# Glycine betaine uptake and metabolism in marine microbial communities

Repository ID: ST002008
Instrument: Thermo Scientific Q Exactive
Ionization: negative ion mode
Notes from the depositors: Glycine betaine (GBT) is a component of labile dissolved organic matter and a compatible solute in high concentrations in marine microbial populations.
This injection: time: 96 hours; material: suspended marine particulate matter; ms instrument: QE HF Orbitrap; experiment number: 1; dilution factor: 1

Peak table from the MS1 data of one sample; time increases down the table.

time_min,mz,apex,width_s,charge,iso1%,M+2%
19.06,198.956,1.4e5,8,-,-,-
19.08,61.017,5.1e5,5,-,-,-
19.08,107.024,3.8e5,8,-,-,-
19.08,96.008,1.6e5,25,-,-,-
19.08,216.089,1.5e5,5,-,-,-
19.08,213.073,1.3e5,8,-,-,-
19.09,133.984,1.8e5,23,-,-,-
19.11,304.921,1.1e5,21,-,-,-
19.12,227.991,2.2e5,24,-,-,-
19.12,101.034,1.0e5,6,-,-,-
19.12,165.078,8.5e4,7,-,-,-
19.14,98.966,1.9e5,21,-,-,-
19.14,245.914,1.7e5,10,-,-,-
19.15,100.039,1.3e5,24,-,-,-
19.17,60.979,2.8e5,21,-,-,-
19.17,138.019,1.1e5,8,-,-,-
19.19,143.107,2.1e5,45,-,-,-
19.19,72.008,1.4e5,7,-,-,-
19.19,222.930,1.1e5,16,-,-,-
19.20,61.027,3.7e5,7,-,-,-
19.20,249.970,1.5e5,10,-,-,-
19.20,129.091,1.1e5,13,-,-,-
19.22,123.901,1.6e5,23,-,-,-
19.23,120.056,5.3e5,21,-,-,-
19.23,60.967,5.0e5,10,-,-,-
19.23,187.062,2.6e5,5,-,-,-
19.23,65.997,2.5e5,24,-,-,-
19.25,171.067,4.1e5,5,-,-,-
19.25,147.067,3.1e5,11,-,-,-
19.25,133.040,1.9e5,10,-,-,-
19.25,190.073,1.8e5,12,-,-,-
19.25,213.073,1.7e5,8,-,-,-
19.25,198.078,1.7e5,21,-,-,-
19.25,166.062,1.2e5,6,-,-,-
19.25,211.917,8.9e4,8,-,-,-
19.26,256.911,2.2e5,40,-,-,-
19.28,73.028,1.9e5,50,-,-,-
19.30,214.933,2.2e5,122,-,-,-
19.30,87.019,1.7e5,61,-,-,-
19.30,80.011,1.3e5,61,-,-,-
19.31,236.915,1.4e5,9,-,-,-
19.31,105.935,1.1e5,21,-,-,-
19.31,117.018,9.0e4,21,-,-,-
19.33,61.017,4.6e5,8,-,-,-
19.33,173.046,1.2e5,10,-,-,-
19.34,61.027,3.1e5,12,-,-,-
19.34,60.967,2.1e5,9,-,-,-
19.34,60.974,1.8e5,11,-,-,-
19.36,66.009,5.2e5,8,-,-,-
19.36,90.009,2.1e5,21,-,-,-
19.36,161.046,1.3e5,17,-,-,-
19.37,61.007,1.9e5,29,-,-,-
19.39,158.007,4.8e5,202,-,-,-
19.39,222.915,2.8e5,8,-,-,-
19.39,129.091,1.2e5,14,-,-,-
19.41,190.974,2.1e5,49,-,-,-
19.41,232.924,1.6e5,4,-,-,-
19.44,112.985,1.1e5,33,-,-,-
19.44,266.411,1.0e5,8,-,-,-
19.44,138.019,1.0e5,6,-,-,-
19.45,253.903,2.4e5,73,-,-,-
19.45,60.979,2.2e5,17,-,-,-
19.45,248.922,1.6e5,11,-,-,-
19.45,63.999,1.5e5,16,-,-,-
19.45,171.138,1.2e5,13,-,-,-
19.47,61.998,1.8e5,6,-,-,-
19.47,140.046,1.0e5,14,-,-,-
19.48,116.024,1.9e5,6,-,-,-
19.48,113.035,1.0e5,7,-,-,-
19.50,152.046,1.6e5,20,-,-,-
19.50,198.956,1.6e5,24,-,-,-
19.52,211.917,1.1e5,6,-,-,-
19.53,222.930,1.1e5,9,-,-,-
19.55,73.028,1.7e5,28,-,-,-
19.55,314.882,1.5e5,13,-,-,-
19.56,69.008,1.5e5,8,-,-,-
19.59,94.992,3.4e5,59,-,-,-
19.59,227.990,2.0e5,27,-,-,-
19.61,65.997,2.0e5,10,-,-,-
19.61,88.003,1.8e5,52,-,-,-
19.61,304.920,1.2e5,19,-,-,-
19.61,236.915,1.1e5,8,-,-,-
19.63,172.062,1.7e5,17,-,-,-
19.63,164.046,1.3e5,6,-,-,-
19.63,112.985,8.5e4,6,-,-,-
19.66,132.983,5.0e5,58,-,-,-
19.69,286.889,1.8e5,25,-,-,-
19.70,338.896,1.1e5,10,-,-,-
19.72,93.008,2.9e5,10,-,-,-
19.72,198.078,2.3e5,11,-,-,-
19.72,146.071,1.8e5,18,-,-,-
19.72,134.981,1.7e5,84,-,-,-
19.72,101.023,1.5e5,93,-,-,-
19.72,133.984,1.1e5,20,-,-,-
19.72,96.056,1.0e5,13,-,-,-
19.73,121.040,3.2e5,21,-,-,-
19.73,117.018,1.3e5,12,-,-,-
19.75,113.035,2.4e5,8,-,-,-
19.75,140.046,2.0e5,16,-,-,-
19.75,96.008,1.6e5,12,-,-,-
19.75,87.019,1.6e5,36,-,-,-
19.75,256.947,1.4e5,19,-,-,-
19.75,174.974,1.4e5,8,-,-,-
19.75,120.019,9.7e4,11,-,-,-
19.78,60.957,3.6e5,17,-,-,-
19.78,201.078,1.1e5,20,-,-,-
19.80,61.005,2.7e5,24,-,-,-
19.80,315.884,1.2e5,7,-,-,-
19.80,123.901,1.2e5,17,-,-,-
19.81,94.029,1.6e5,15,-,-,-
19.83,171.138,1.4e5,6,-,-,-
19.85,107.024,4.3e5,14,-,-,-
19.86,171.067,5.4e5,8,-,-,-
19.86,186.078,4.9e5,4,-,-,-
19.86,175.062,4.4e5,17,-,-,-
19.86,187.062,2.8e5,14,-,-,-
19.86,173.046,2.6e5,29,-,-,-
19.86,144.056,2.4e5,23,-,-,-
19.86,160.051,2.2e5,19,-,-,-
19.86,133.040,1.9e5,19,-,-,-
19.86,110.043,1.5e5,21,-,-,-
19.91,61.018,2.6e5,10,-,-,-
19.91,236.915,1.6e5,7,-,-,-
19.91,61.011,1.4e5,7,-,-,-
19.92,84.008,1.7e5,95,-,-,-
19.96,244.904,1.4e5,9,-,-,-
19.97,265.910,2.3e5,5,-,-,-
19.97,314.881,1.2e5,14,-,-,-
19.99,60.974,1.4e5,7,-,-,-
19.99,100.003,9.2e4,7,-,-,-
20.00,134.035,5.9e5,26,-,-,-
20.00,60.957,2.7e5,8,-,-,-
20.00,214.081,2.1e5,6,-,-,-
20.00,113.035,1.9e5,16,-,-,-
20.00,98.966,1.7e5,16,-,-,-
20.00,222.930,1.5e5,8,-,-,-
20.00,172.062,1.5e5,16,-,-,-
20.00,157.012,1.4e5,25,-,-,-
20.00,116.024,1.2e5,6,-,-,-
20.00,76.987,1.0e5,7,-,-,-
20.00,123.019,1.0e5,8,-,-,-
20.02,61.010,1.8e5,17,-,-,-
20.02,152.046,1.5e5,5,-,-,-
20.02,139.050,1.4e5,8,-,-,-
20.02,133.059,1.4e5,6,-,-,-
20.02,140.046,1.4e5,8,-,-,-
20.02,164.082,1.3e5,5,-,-,-
20.03,203.928,1.5e5,43,-,-,-
20.03,198.956,1.1e5,15,-,-,-
20.07,61.027,3.2e5,11,-,-,-
20.07,93.008,2.3e5,6,-,-,-
20.07,88.003,1.6e5,63,-,-,-
20.07,166.061,1.4e5,6,-,-,-
20.07,112.984,1.3e5,21,-,-,-
20.08,232.924,1.6e5,8,-,-,-
20.08,137.940,9.6e4,8,-,-,-
20.10,256.947,1.8e5,13,-,-,-
20.10,117.018,1.5e5,5,-,-,-
20.11,247.912,1.2e5,9,-,-,-
20.14,236.915,1.4e5,11,-,-,-
20.14,171.138,1.3e5,6,-,-,-
20.14,286.889,1.2e5,10,-,-,-
20.16,141.000,1.0e5,13,-,-,-
20.18,105.935,9.8e4,8,-,-,-
20.19,133.984,1.5e5,13,-,-,-
20.19,249.970,1.3e5,7,-,-,-
20.19,129.091,1.2e5,19,-,-,-
20.21,227.987,2.3e5,50,-,-,-
20.21,134.981,1.6e5,21,-,-,-
20.22,61.002,4.5e5,8,-,-,-
20.22,72.008,1.7e5,25,-,-,-
20.22,146.024,1.0e5,8,-,-,-
20.24,63.999,1.6e5,37,-,-,-
20.25,132.983,4.4e5,46,-,-,-
20.25,190.073,2.3e5,14,-,-,-
20.25,69.008,1.5e5,8,-,-,-
20.25,114.935,1.4e5,25,-,-,-
20.25,304.921,1.3e5,11,-,-,-
20.25,135.055,1.3e5,8,-,-,-
20.25,123.901,1.3e5,23,-,-,-
20.29,256.911,2.7e5,12,-,-,-
20.29,117.018,1.4e5,11,-,-,-
20.30,130.040,6.1e5,16,-,-,-
20.30,171.067,4.7e5,10,-,-,-
20.30,123.055,4.7e5,17,-,-,-
20.30,187.062,3.2e5,9,-,-,-
20.30,172.062,2.6e5,15,-,-,-
20.30,152.046,2.4e5,20,-,-,-
20.30,173.046,2.1e5,25,-,-,-
20.30,146.071,2.0e5,14,-,-,-
20.30,60.979,2.0e5,32,-,-,-
20.30,184.062,1.7e5,10,-,-,-
20.30,120.019,1.6e5,6,-,-,-
20.30,188.057,1.2e5,15,-,-,-
20.30,205.073,1.1e5,9,-,-,-
20.32,314.882,1.1e5,6,-,-,-
20.33,115.075,2.9e5,244,-,-,-
20.33,60.974,1.4e5,4,-,-,-
20.33,248.922,1.3e5,10,-,-,-
20.33,252.915,1.0e5,7,-,-,-
